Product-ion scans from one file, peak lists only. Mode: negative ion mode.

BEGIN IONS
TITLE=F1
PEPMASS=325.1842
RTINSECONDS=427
183.012 4
304.983 1
325.184 100
END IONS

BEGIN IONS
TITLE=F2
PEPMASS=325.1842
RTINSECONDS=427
304.983 8
325.184 100
END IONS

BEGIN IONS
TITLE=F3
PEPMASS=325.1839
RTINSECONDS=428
183.012 4
304.983 1
325.184 100
END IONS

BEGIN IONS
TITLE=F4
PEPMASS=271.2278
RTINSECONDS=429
271.228 100
END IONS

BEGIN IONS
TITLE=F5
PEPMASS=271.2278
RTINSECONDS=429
225.223 28
271.228 100
END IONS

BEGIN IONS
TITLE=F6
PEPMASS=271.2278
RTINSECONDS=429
225.223 27
271.228 100
END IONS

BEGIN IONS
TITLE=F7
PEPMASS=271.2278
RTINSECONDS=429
225.223 31
271.228 100
END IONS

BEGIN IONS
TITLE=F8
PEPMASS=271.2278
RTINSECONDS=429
225.222 26
271.228 100
END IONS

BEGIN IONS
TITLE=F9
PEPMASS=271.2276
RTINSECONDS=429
225.222 25
271.228 100
END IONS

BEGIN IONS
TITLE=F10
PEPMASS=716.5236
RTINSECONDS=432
716.524 100
END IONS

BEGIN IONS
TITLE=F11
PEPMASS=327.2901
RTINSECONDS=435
99.926 13
100.934 8
101.981 4
102.957 4
112.986 72
113.926 5
114.934 5
115.921 96
116.928 100
117.929 12
129.976 11
132.923 4
134.895 6
144.923 18
146.966 46
174.956 7
180.973 4
182.988 5
248.960 6
271.227 4
316.947 4
325.184 20
327.290 4
END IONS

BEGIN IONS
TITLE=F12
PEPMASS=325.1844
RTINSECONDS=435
183.012 5
304.984 1
325.185 100
END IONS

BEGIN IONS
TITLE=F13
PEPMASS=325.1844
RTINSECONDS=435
183.012 4
304.983 2
325.185 100
END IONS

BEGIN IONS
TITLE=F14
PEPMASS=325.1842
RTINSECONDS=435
183.012 1
304.983 2
325.185 100
END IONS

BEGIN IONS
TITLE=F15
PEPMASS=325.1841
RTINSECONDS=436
183.012 2
304.983 2
325.185 100
END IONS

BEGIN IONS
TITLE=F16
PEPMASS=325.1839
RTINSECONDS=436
183.012 2
304.983 2
325.184 100
END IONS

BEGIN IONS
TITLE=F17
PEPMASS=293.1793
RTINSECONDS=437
96.960 13
293.180 100
END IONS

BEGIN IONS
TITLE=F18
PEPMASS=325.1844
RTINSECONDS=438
183.012 5
304.983 1
325.185 100
END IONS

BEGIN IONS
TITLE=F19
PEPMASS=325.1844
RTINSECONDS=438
183.012 4
304.983 2
325.185 100
END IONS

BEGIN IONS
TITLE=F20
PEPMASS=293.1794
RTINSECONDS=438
96.960 13
293.180 100
END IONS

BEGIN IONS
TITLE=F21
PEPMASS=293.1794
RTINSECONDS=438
96.960 23
293.180 100
END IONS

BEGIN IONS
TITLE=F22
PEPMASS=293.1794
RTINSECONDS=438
96.960 14
293.180 100
END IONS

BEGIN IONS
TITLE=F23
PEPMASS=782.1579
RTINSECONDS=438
99.926 15
100.934 12
112.986 61
113.926 5
114.934 5
115.921 98
116.929 100
117.929 12
118.927 3
129.976 10
132.923 4
144.923 19
146.966 30
174.956 7
180.973 4
182.988 3
248.960 7
293.179 12
297.243 4
316.948 6
325.184 22
326.188 4
714.509 5
END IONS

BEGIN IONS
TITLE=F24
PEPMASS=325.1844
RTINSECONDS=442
325.185 100
END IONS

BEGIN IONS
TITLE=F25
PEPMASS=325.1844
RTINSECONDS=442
183.012 4
304.983 2
325.185 100
END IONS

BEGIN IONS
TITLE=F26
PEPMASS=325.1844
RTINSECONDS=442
183.012 4
304.984 1
325.185 100
END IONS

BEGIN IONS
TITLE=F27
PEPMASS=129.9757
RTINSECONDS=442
129.976 100
END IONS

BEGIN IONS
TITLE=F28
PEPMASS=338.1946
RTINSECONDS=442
61.988 100
338.195 37
END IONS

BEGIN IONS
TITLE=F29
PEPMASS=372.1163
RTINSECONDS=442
99.926 14
115.921 4
116.929 4
118.900 16
135.903 7
336.140 11
372.117 100
END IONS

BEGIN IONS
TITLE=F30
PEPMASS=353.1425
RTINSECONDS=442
99.926 18
115.921 11
116.929 32
353.143 100
END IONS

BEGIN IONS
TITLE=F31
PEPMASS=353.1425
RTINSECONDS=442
99.926 22
115.921 14
116.929 35
353.143 100
END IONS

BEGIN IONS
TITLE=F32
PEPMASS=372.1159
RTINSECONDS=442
99.926 17
115.921 4
116.929 4
118.900 18
134.895 3
135.902 8
336.140 10
372.116 100
END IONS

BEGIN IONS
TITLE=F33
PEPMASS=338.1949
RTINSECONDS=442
61.988 100
338.195 40
END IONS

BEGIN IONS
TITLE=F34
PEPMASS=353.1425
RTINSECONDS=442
99.926 21
115.921 13
116.929 36
309.153 1
341.142 1
353.143 100
END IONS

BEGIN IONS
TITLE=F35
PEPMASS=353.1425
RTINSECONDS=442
99.926 17
115.921 12
116.928 30
353.143 100
END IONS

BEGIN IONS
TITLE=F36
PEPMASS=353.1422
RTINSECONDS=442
99.926 21
115.921 13
116.928 35
353.143 100
END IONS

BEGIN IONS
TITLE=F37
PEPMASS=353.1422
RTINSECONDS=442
99.926 20
115.921 13
116.929 34
353.143 100
END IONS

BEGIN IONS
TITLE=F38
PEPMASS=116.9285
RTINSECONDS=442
113.926 2
114.934 5
116.929 100
END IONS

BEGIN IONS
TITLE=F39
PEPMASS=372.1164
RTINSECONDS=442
114.934 5
115.921 34
116.929 100
117.929 12
129.976 3
248.961 4
253.217 9
351.148 4
353.143 85
354.145 25
END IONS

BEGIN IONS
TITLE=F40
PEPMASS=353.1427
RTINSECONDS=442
114.934 5
115.921 34
116.929 100
117.929 12
129.976 3
248.961 4
253.217 9
351.148 4
353.143 85
END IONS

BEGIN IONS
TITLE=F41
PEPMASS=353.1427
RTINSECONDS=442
99.926 20
115.921 12
116.929 32
309.153 1
341.143 1
353.143 100
END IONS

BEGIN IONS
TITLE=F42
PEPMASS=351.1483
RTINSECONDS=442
114.934 5
115.921 34
116.929 100
117.929 12
248.961 4
253.217 9
351.148 4
END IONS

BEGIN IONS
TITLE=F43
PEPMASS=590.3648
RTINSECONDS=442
590.365 100
END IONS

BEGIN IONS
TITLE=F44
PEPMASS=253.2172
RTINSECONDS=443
252.971 2
253.218 100
END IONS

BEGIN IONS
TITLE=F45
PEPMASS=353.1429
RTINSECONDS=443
99.926 18
115.921 11
116.929 31
309.153 1
341.143 1
353.143 100
END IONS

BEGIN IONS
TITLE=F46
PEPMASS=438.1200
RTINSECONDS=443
116.929 26
353.143 100
438.121 31
END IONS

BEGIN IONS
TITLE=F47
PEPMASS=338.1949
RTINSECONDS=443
129.976 100
338.195 64
END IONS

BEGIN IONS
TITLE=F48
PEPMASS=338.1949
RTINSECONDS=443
61.988 100
338.195 38
END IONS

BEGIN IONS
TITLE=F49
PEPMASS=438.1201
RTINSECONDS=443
116.929 25
353.143 100
438.120 32
END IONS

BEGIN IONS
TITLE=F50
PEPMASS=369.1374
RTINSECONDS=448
115.921 23
369.137 100
END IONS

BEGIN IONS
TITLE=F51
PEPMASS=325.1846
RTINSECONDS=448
183.012 1
184.020 1
216.010 1
304.984 2
325.185 100
END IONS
